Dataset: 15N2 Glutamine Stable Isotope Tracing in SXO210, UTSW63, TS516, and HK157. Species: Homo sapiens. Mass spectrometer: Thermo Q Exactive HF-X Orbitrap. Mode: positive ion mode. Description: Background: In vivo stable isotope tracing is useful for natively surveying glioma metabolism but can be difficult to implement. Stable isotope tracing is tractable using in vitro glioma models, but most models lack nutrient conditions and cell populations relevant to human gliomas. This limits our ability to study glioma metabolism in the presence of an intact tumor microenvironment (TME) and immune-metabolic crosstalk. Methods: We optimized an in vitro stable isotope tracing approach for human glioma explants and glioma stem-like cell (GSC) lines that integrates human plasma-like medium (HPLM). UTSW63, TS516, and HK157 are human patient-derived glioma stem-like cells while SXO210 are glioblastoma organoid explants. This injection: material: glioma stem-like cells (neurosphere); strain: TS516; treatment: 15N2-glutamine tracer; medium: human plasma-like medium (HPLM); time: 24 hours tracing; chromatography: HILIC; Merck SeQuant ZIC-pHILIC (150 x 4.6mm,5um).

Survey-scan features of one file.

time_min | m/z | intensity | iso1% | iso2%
6.03 | 112.050 | 5.5e6 | 2 | 1
6.03 | 266.074 | 1.9e6 | 5 | 2
6.03 | 244.092 | 1.4e6 | 6 | 2
6.03 | 104.992 | 1.3e6 | 2 | -
6.03 | 282.048 | 1.0e6 | 6 | 4
6.09 | 188.070 | 5.9e6 | 7 | -
6.09 | 152.056 | 5.3e6 | 2 | -
6.09 | 205.097 | 4.6e6 | 7 | -
6.09 | 190.012 | 4.1e6 | 3 | 3
6.09 | 174.038 | 1.9e6 | 3 | -
6.15 | 150.058 | 3.1e6 | 2 | 1
6.15 | 83.060 | 9.1e5 | - | -
6.19 | 89.071 | 8.1e5 | - | -
6.21 | 118.086 | 2.3e6 | - | -
6.25 | 140.002 | 7.3e5 | - | -
6.27 | 129.102 | 1.9e6 | 3 | -
6.29 | 144.927 | 2.9e6 | - | -
6.29 | 128.953 | 2.0e6 | - | -
6.29 | 104.992 | 1.5e6 | - | -
6.29 | 83.060 | 8.7e5 | - | -
6.33 | 181.028 | 2.2e6 | - | -
6.33 | 160.901 | 1.6e6 | - | -
6.35 | 165.051 | 2.3e6 | - | -
6.36 | 118.122 | 6.6e5 | - | -
6.44 | 152.056 | 1.2e6 | - | -
6.46 | 116.070 | 1.4e8 | 0 | -
6.46 | 117.067 | 1.6e7 | 3 | -
6.46 | 119.083 | 1.1e6 | 7 | -
6.46 | 306.079 | 8.6e5 | 14 | -
6.46 | 284.098 | 6.0e5 | 8 | -
6.48 | 322.054 | 5.2e6 | 7 | 5
6.48 | 250.050 | 3.5e6 | 6 | 6
6.48 | 234.076 | 6.6e5 | 10 | -
6.50 | 117.067 | 2.2e7 | 2 | -
6.50 | 118.086 | 1.3e7 | 2 | 1
6.50 | 72.081 | 2.1e6 | 2 | -
6.50 | 160.034 | 2.0e6 | - | -
6.50 | 71.062 | 1.3e6 | 3 | -
6.50 | 70.065 | 1.0e6 | 11 | 4
6.52 | 116.070 | 1.5e8 | 5 | -
6.52 | 119.083 | 1.2e6 | 6 | -
6.54 | 117.068 | 1.6e7 | - | -
6.54 | 118.086 | 1.1e7 | - | -
6.60 | 89.071 | 8.2e5 | - | -
6.62 | 118.122 | 7.2e5 | - | -
6.66 | 239.106 | 3.4e7 | 5 | 3
6.66 | 277.061 | 7.0e6 | 5 | 4
6.66 | 299.043 | 2.4e6 | 8 | 6
6.66 | 102.128 | 2.3e6 | - | -
6.66 | 297.158 | 2.1e6 | 8 | -
6.66 | 283.069 | 2.0e6 | - | -
6.67 | 261.087 | 8.5e6 | 5 | 2
6.67 | 157.133 | 1.6e6 | 6 | -
6.67 | 170.128 | 8.0e5 | - | -
6.67 | 499.184 | 5.9e5 | 19 | -
6.71 | 118.122 | 1.7e8 | 0 | -
6.71 | 100.112 | 5.8e6 | 5 | -
6.73 | 119.126 | 1.1e7 | 1 | -
6.75 | 140.001 | 8.9e5 | - | -
6.75 | 88.112 | 7.8e5 | - | -
6.75 | 183.061 | 6.2e5 | - | -
6.77 | 165.050 | 2.5e6 | 9 | 12
6.77 | 181.028 | 2.0e6 | 5 | -
6.77 | 170.128 | 1.6e6 | 6 | -
6.77 | 104.992 | 1.3e6 | - | -
6.79 | 144.927 | 2.2e6 | - | -
6.79 | 160.901 | 1.8e6 | - | -
6.79 | 128.953 | 1.6e6 | - | -
6.79 | 83.060 | 1.2e6 | 4 | -
6.81 | 162.112 | 1.6e8 | 7 | -
6.83 | 102.091 | 6.4e5 | - | -
6.85 | 182.081 | 6.5e6 | 6 | -
6.85 | 162.151 | 8.5e5 | 10 | -
6.87 | 162.117 | 6.2e5 | - | -
6.89 | 139.050 | 2.8e6 | 4 | -
6.91 | 136.075 | 1.5e6 | 5 | -
6.91 | 165.054 | 1.0e6 | 6 | -
6.93 | 74.096 | 8.6e5 | - | -
6.95 | 118.123 | 2.1e6 | - | -
6.95 | 83.060 | 8.9e5 | - | -
6.98 | 88.076 | 6.2e5 | - | -
7.00 | 113.107 | 7.5e5 | - | -
7.04 | 89.071 | 9.2e5 | - | -
7.06 | 104.070 | 3.3e6 | 2 | -
7.06 | 113.107 | 2.1e6 | - | -
7.06 | 118.086 | 2.1e6 | - | -
7.10 | 198.974 | 8.2e5 | - | -
7.10 | 155.010 | 7.1e5 | - | -
7.12 | 104.070 | 2.7e6 | - | -
7.14 | 100.112 | 3.0e6 | - | -
7.16 | 122.081 | 3.1e6 | - | -
7.16 | 199.092 | 2.8e6 | 15 | -
7.16 | 74.096 | 1.5e6 | - | -
7.20 | 198.089 | 9.4e7 | 6 | -
7.20 | 220.070 | 5.0e6 | 3 | -
7.20 | 113.107 | 4.6e6 | 4 | -
7.20 | 258.026 | 7.3e5 | - | -
7.22 | 236.044 | 2.9e6 | 5 | 5
7.22 | 257.136 | 2.8e6 | 5 | -
7.22 | 256.141 | 2.1e6 | 7 | 7
7.22 | 250.050 | 1.3e6 | 7 | 6
7.22 | 242.052 | 8.2e5 | 7 | -
7.24 | 74.096 | 1.1e6 | - | -
7.28 | 160.108 | 1.7e6 | 3 | -
7.34 | 132.065 | 1.1e6 | - | -
7.35 | 74.096 | 2.2e6 | - | -
7.39 | 132.066 | 4.8e6 | - | -
7.41 | 132.073 | 3.0e6 | - | -
7.41 | 86.060 | 6.3e5 | - | -
7.45 | 132.076 | 7.1e8 | 5 | -
7.45 | 170.032 | 6.8e6 | 4 | -
7.47 | 132.077 | 8.7e8 | 0 | -
7.47 | 280.091 | 2.5e6 | - | -
7.47 | 296.065 | 1.5e6 | - | -
7.47 | 224.838 | 8.9e5 | - | -
7.49 | 258.109 | 1.6e7 | 6 | -
7.49 | 133.073 | 7.0e6 | - | -
7.49 | 136.048 | 3.5e6 | - | -
7.49 | 114.066 | 3.0e6 | 6 | -
7.49 | 176.040 | 1.4e6 | - | -
7.49 | 345.064 | 7.1e5 | - | -
7.51 | 132.076 | 9.9e8 | 0 | -
7.51 | 263.145 | 2.1e7 | 6 | -
7.51 | 154.058 | 8.0e6 | 4 | -
7.51 | 285.127 | 1.5e6 | - | -
7.51 | 192.014 | 1.4e6 | - | -
7.51 | 190.129 | 1.1e6 | - | -
7.51 | 307.109 | 9.4e5 | - | -
7.51 | 247.057 | 6.4e5 | - | -
7.53 | 133.080 | 3.9e7 | 5 | -
7.53 | 90.055 | 2.1e7 | - | -
7.55 | 122.081 | 2.8e7 | - | -
7.55 | 120.065 | 8.3e6 | - | -
7.55 | 132.048 | 6.6e6 | 5 | -
7.55 | 132.081 | 2.0e6 | - | -
7.55 | 132.082 | 1.6e6 | - | -
7.55 | 224.836 | 6.9e5 | - | -
7.56 | 191.124 | 4.4e6 | - | -
7.56 | 132.085 | 1.8e6 | - | -
7.56 | 131.060 | 6.0e5 | - | -
7.58 | 132.049 | 4.0e6 | - | -
7.60 | 122.081 | 6.1e7 | - | -
7.60 | 90.055 | 4.0e7 | 2 | -
7.60 | 120.065 | 1.8e7 | - | -
7.62 | 178.058 | 1.4e6 | - | -
7.62 | 74.096 | 1.3e6 | - | -
7.62 | 194.032 | 1.0e6 | - | -
7.62 | 164.029 | 8.0e5 | - | -
7.64 | 156.076 | 7.8e7 | 3 | -
7.64 | 91.052 | 6.6e6 | - | -
7.66 | 122.081 | 2.0e8 | 4 | -
7.66 | 90.055 | 4.5e7 | 2 | -
7.66 | 110.071 | 1.8e7 | 3 | -
7.66 | 104.070 | 7.3e6 | - | -
7.66 | 102.055 | 3.7e6 | - | -
7.66 | 112.895 | 2.0e6 | - | -
7.66 | 83.060 | 1.7e6 | - | -
7.66 | 74.060 | 1.6e6 | - | -
7.66 | 96.921 | 1.5e6 | - | -
7.66 | 80.948 | 1.1e6 | - | -
7.66 | 121.069 | 8.0e5 | - | -
7.68 | 132.077 | 3.8e7 | - | -
7.68 | 212.094 | 1.5e7 | 4 | 4
7.68 | 126.022 | 3.2e6 | - | -
7.68 | 290.133 | 8.6e5 | - | -
7.68 | 713.063 | 7.5e5 | - | -
7.70 | 122.081 | 7.2e7 | 10 | 1
7.70 | 274.091 | 1.4e6 | 9 | -
7.70 | 302.070 | 7.5e5 | - | -
7.70 | 711.067 | 5.8e5 | - | -
7.70 | 291.130 | 5.7e5 | - | -
7.72 | 149.070 | 1.0e7 | - | -
7.72 | 131.047 | 6.9e6 | - | -
7.72 | 110.027 | 5.0e6 | - | -
7.74 | 310.112 | 8.2e5 | - | -
7.74 | 333.085 | 7.4e5 | - | -
7.74 | 292.101 | 5.8e5 | - | -
7.76 | 85.041 | 2.3e7 | 5 | -
7.76 | 169.985 | 3.1e6 | - | -
7.76 | 163.977 | 1.7e6 | - | -
7.76 | 201.933 | 1.3e6 | - | -
7.77 | 149.070 | 2.0e8 | 3 | -
7.77 | 131.047 | 1.5e8 | 3 | -
7.77 | 148.073 | 1.1e8 | 2 | 6
7.77 | 147.076 | 7.0e7 | 2 | 3
7.77 | 126.022 | 5.6e7 | 1 | 2
7.77 | 84.044 | 2.6e7 | 1 | 4
7.77 | 185.959 | 2.7e6 | - | -
7.77 | 103.065 | 1.6e6 | - | -
7.77 | 348.929 | 9.1e5 | - | -
7.77 | 251.036 | 9.1e5 | - | -
7.77 | 332.955 | 8.2e5 | - | -
7.77 | 172.073 | 8.1e5 | - | -
7.77 | 365.104 | 8.0e5 | - | -
7.77 | 316.981 | 7.2e5 | - | -
7.77 | 80.049 | 6.4e5 | - | -
7.79 | 131.047 | 1.0e8 | 4 | -
7.79 | 130.050 | 5.3e7 | 0 | 8
7.79 | 85.041 | 4.6e7 | 2 | -
7.79 | 271.142 | 1.1e6 | - | -
7.81 | 130.050 | 8.0e7 | 0 | 5
7.81 | 149.066 | 7.6e5 | - | -
7.83 | 131.047 | 9.3e7 | - | -
7.83 | 208.118 | 9.5e5 | - | -
7.85 | 148.073 | 6.5e7 | 2 | -
7.85 | 171.052 | 1.7e7 | 3 | -
7.85 | 187.026 | 1.2e7 | 3 | 5
7.85 | 170.055 | 5.9e6 | 6 | 9
7.85 | 186.029 | 4.2e6 | - | -
7.85 | 169.058 | 3.2e6 | - | -
7.85 | 664.113 | 2.5e6 | 26 | 12
7.85 | 185.032 | 2.0e6 | 4 | -
7.85 | 250.050 | 7.7e5 | - | -
7.87 | 193.034 | 2.4e6 | 5 | -
7.87 | 192.037 | 1.1e6 | - | -
7.87 | 149.104 | 8.4e5 | - | -
7.87 | 153.041 | 6.3e5 | - | -
7.87 | 686.095 | 5.9e5 | - | -
7.89 | 131.047 | 6.3e7 | - | -
7.89 | 104.107 | 1.1e7 | - | -
7.89 | 209.007 | 1.8e6 | - | -
7.89 | 208.010 | 9.1e5 | - | -
7.93 | 104.107 | 1.1e7 | - | -
7.93 | 104.070 | 3.3e6 | 3 | -
7.95 | 104.107 | 1.6e7 | - | -
7.95 | 105.067 | 8.3e5 | - | -
7.95 | 87.044 | 7.5e5 | - | -
7.95 | 86.060 | 6.6e5 | - | -
7.97 | 76.039 | 2.7e6 | - | -
7.97 | 192.998 | 6.4e5 | - | -
7.98 | 177.024 | 9.1e5 | - | -
8.00 | 155.042 | 1.2e6 | - | -
8.02 | 104.107 | 1.9e7 | - | -
8.02 | 118.061 | 1.5e7 | - | -
8.02 | 76.039 | 1.4e7 | 1 | -
8.02 | 133.061 | 6.0e6 | 2 | 3
8.02 | 122.081 | 6.0e6 | - | -
8.06 | 76.039 | 1.7e7 | 1 | -
8.06 | 271.142 | 1.1e6 | - | -
8.08 | 184.076 | 8.1e6 | - | -
8.08 | 206.055 | 6.3e6 | 6 | -
8.08 | 222.028 | 3.9e6 | 7 | 10
8.08 | 224.838 | 5.8e5 | - | -
8.10 | 427.104 | 2.8e6 | 13 | -
8.10 | 389.120 | 1.8e6 | - | -
8.10 | 198.088 | 6.0e5 | - | -
8.12 | 184.073 | 6.9e8 | 5 | -
8.12 | 367.138 | 1.2e8 | 8 | 1
8.12 | 531.134 | 4.2e6 | 32 | -
8.12 | 243.121 | 1.7e6 | - | -
8.12 | 185.070 | 1.4e6 | - | -
8.12 | 395.159 | 1.1e6 | - | -
8.14 | 104.107 | 3.6e7 | - | -
8.14 | 106.049 | 6.1e6 | 4 | -
8.14 | 86.096 | 4.0e6 | - | -
8.14 | 124.999 | 3.9e6 | - | -
8.14 | 98.984 | 1.5e6 | - | -
8.14 | 513.136 | 1.5e6 | 45 | -
8.14 | 553.116 | 9.5e5 | 46 | -
8.14 | 224.835 | 9.5e5 | - | -
8.16 | 348.069 | 3.2e7 | 6 | 2
8.16 | 262.050 | 1.3e7 | 3 | 3
8.16 | 349.066 | 1.0e7 | 7 | 4
8.16 | 184.079 | 5.3e6 | - | -
8.16 | 159.076 | 2.0e6 | - | -
8.16 | 184.081 | 1.6e6 | - | -
8.16 | 216.062 | 1.3e6 | - | -
8.16 | 179.048 | 1.3e6 | - | -
8.16 | 149.057 | 1.2e6 | - | -
8.16 | 136.061 | 1.0e6 | - | -
8.16 | 591.101 | 9.2e5 | 29 | -
8.16 | 184.092 | 6.7e5 | - | -
8.18 | 308.090 | 6.7e7 | 4 | 3
8.18 | 309.087 | 2.4e7 | 6 | 2
8.18 | 148.060 | 1.2e7 | 8 | -
8.18 | 370.051 | 1.1e6 | - | -
8.19 | 130.049 | 5.5e6 | - | -
8.21 | 149.057 | 3.7e7 | - | -
8.21 | 104.107 | 3.7e7 | - | -
8.21 | 176.103 | 3.5e7 | 3 | -
8.21 | 84.044 | 1.6e7 | 4 | -
8.21 | 330.072 | 1.3e7 | 4 | 4
8.21 | 346.046 | 1.1e7 | 4 | 5
8.21 | 85.041 | 6.5e6 | - | -
8.21 | 331.069 | 3.8e6 | - | -
8.21 | 347.043 | 3.6e6 | 16 | 6
8.21 | 102.055 | 3.0e6 | - | -
8.23 | 159.076 | 2.3e7 | 3 | -
8.23 | 113.070 | 1.6e6 | - | -
8.23 | 148.026 | 1.3e6 | - | -
8.23 | 148.056 | 8.9e5 | - | -
8.23 | 352.053 | 6.0e5 | - | -
8.25 | 84.044 | 4.0e7 | 2 | 2
8.25 | 214.058 | 8.2e6 | 3 | 5
8.25 | 198.084 | 5.9e6 | 4 | -
8.27 | 148.060 | 2.0e8 | - | -
8.27 | 149.057 | 9.7e7 | 3 | -
8.27 | 130.050 | 3.7e7 | 2 | 1
8.27 | 85.041 | 2.0e7 | 3 | -
8.27 | 102.055 | 8.7e6 | 2 | -
8.27 | 212.094 | 7.4e6 | 6 | 4
8.27 | 103.052 | 3.6e6 | - | -
8.27 | 381.078 | 1.2e6 | 14 | -
8.27 | 150.064 | 7.9e5 | - | -
8.27 | 504.178 | 7.7e5 | 22 | -
8.27 | 170.042 | 7.5e5 | - | -
8.29 | 131.047 | 1.6e7 | 2 | -
8.29 | 192.024 | 1.5e6 | - | -
8.29 | 207.997 | 8.3e5 | - | -
8.29 | 193.021 | 6.3e5 | - | -
8.31 | 110.071 | 7.9e5 | - | -
8.33 | 144.065 | 6.5e6 | 3 | -
8.35 | 104.107 | 3.3e7 | 3 | -
8.35 | 134.044 | 4.6e6 | 8 | -
8.35 | 156.076 | 4.0e6 | - | -
8.35 | 98.060 | 1.4e6 | - | -
8.37 | 162.076 | 2.6e7 | 3 | 1
8.37 | 163.073 | 6.9e6 | 3 | -
8.37 | 135.041 | 3.7e6 | 4 | -
8.37 | 145.062 | 1.1e6 | - | -
8.37 | 116.070 | 1.0e6 | - | -
8.37 | 200.031 | 7.8e5 | - | -
8.37 | 88.039 | 7.7e5 | - | -
8.37 | 178.008 | 6.1e5 | 5 | -
8.38 | 122.081 | 8.4e6 | - | -
8.40 | 134.045 | 2.2e7 | 2 | 1
8.40 | 135.042 | 9.1e6 | 1 | -
8.40 | 250.050 | 2.1e6 | - | -
8.40 | 88.039 | 1.9e6 | - | -
8.40 | 365.104 | 1.7e6 | 13 | 2
8.40 | 178.008 | 1.3e6 | 2 | -
8.40 | 489.113 | 6.9e5 | - | -
8.42 | 193.982 | 8.0e5 | - | -
8.46 | 104.107 | 1.9e7 | - | -
8.48 | 122.081 | 9.1e6 | - | -
8.48 | 353.026 | 1.1e6 | 7 | -
8.50 | 331.044 | 4.3e6 | 5 | -
8.54 | 104.107 | 1.2e7 | - | -
8.58 | 104.107 | 1.2e7 | - | -
8.60 | 89.071 | 1.6e6 | - | -
8.60 | 212.052 | 1.2e6 | 6 | 4
8.60 | 190.070 | 1.0e6 | 4 | -
8.60 | 185.990 | 8.8e5 | - | -
8.62 | 142.026 | 1.5e7 | 1 | -
8.62 | 164.008 | 3.0e6 | 1 | -
8.62 | 201.964 | 8.0e5 | - | -
8.62 | 283.044 | 7.5e5 | - | -
8.62 | 179.982 | 6.5e5 | - | -
8.64 | 277.138 | 1.9e6 | 8 | -
8.64 | 106.086 | 1.9e6 | - | -
8.67 | 106.086 | 6.3e6 | - | -
8.69 | 250.092 | 8.9e5 | 8 | -
8.71 | 399.143 | 5.3e6 | 4 | 5
8.71 | 400.140 | 1.4e6 | 10 | -
8.73 | 106.086 | 1.5e7 | - | -
8.73 | 250.050 | 3.9e6 | 4 | 4
8.73 | 234.076 | 1.8e6 | 4 | -
8.73 | 219.026 | 7.2e5 | - | -
8.75 | 203.052 | 6.4e6 | 3 | -
8.77 | 339.037 | 8.1e5 | 10 | -
8.79 | 106.086 | 2.3e7 | - | -
8.79 | 122.081 | 1.1e7 | - | -
8.79 | 317.055 | 7.6e6 | 7 | 1
8.81 | 198.037 | 1.0e7 | 3 | 2
8.81 | 214.011 | 3.7e6 | 4 | 4
8.81 | 199.034 | 3.5e6 | 5 | -
8.81 | 215.007 | 8.6e5 | 17 | 4
8.83 | 220.018 | 5.8e5 | - | -
8.85 | 106.086 | 3.0e7 | 3 | -
8.85 | 263.123 | 6.3e6 | 6 | 3
8.85 | 88.076 | 2.8e6 | 3 | -
8.85 | 264.120 | 9.8e5 | 8 | -
8.85 | 176.055 | 6.6e5 | - | -
8.85 | 104.070 | 6.5e5 | - | -
8.87 | 261.030 | 6.0e6 | 3 | 4
8.87 | 245.056 | 4.4e6 | 4 | 3
8.87 | 325.042 | 1.9e6 | - | -
8.87 | 97.028 | 1.7e6 | - | -
8.87 | 335.073 | 1.1e6 | 8 | -
8.87 | 347.024 | 7.4e5 | - | -
8.87 | 326.039 | 6.5e5 | - | -
8.89 | 223.074 | 2.0e7 | 4 | 2
8.89 | 88.021 | 2.5e6 | 3 | 4
8.89 | 224.071 | 1.7e6 | - | -
8.89 | 134.027 | 9.9e5 | - | -
8.90 | 112.050 | 6.5e5 | - | -
8.94 | 315.079 | 1.4e7 | 6 | 1
8.94 | 331.053 | 1.3e6 | 10 | 7
8.96 | 355.010 | 1.4e6 | 11 | 48
8.96 | 205.083 | 7.1e5 | 9 | -
8.98 | 204.086 | 6.3e5 | 9 | 11
9.04 | 350.014 | 2.0e6 | 6 | -
9.06 | 118.086 | 2.3e6 | - | -
9.10 | 142.948 | 7.9e5 | - | -
9.12 | 89.071 | 1.7e6 | - | -
9.14 | 293.097 | 2.4e7 | 8 | 1
9.16 | 428.036 | 5.4e6 | - | -
9.16 | 212.095 | 4.5e6 | - | -
9.16 | 429.032 | 1.4e6 | 8 | 4
9.16 | 160.060 | 1.2e6 | 4 | -
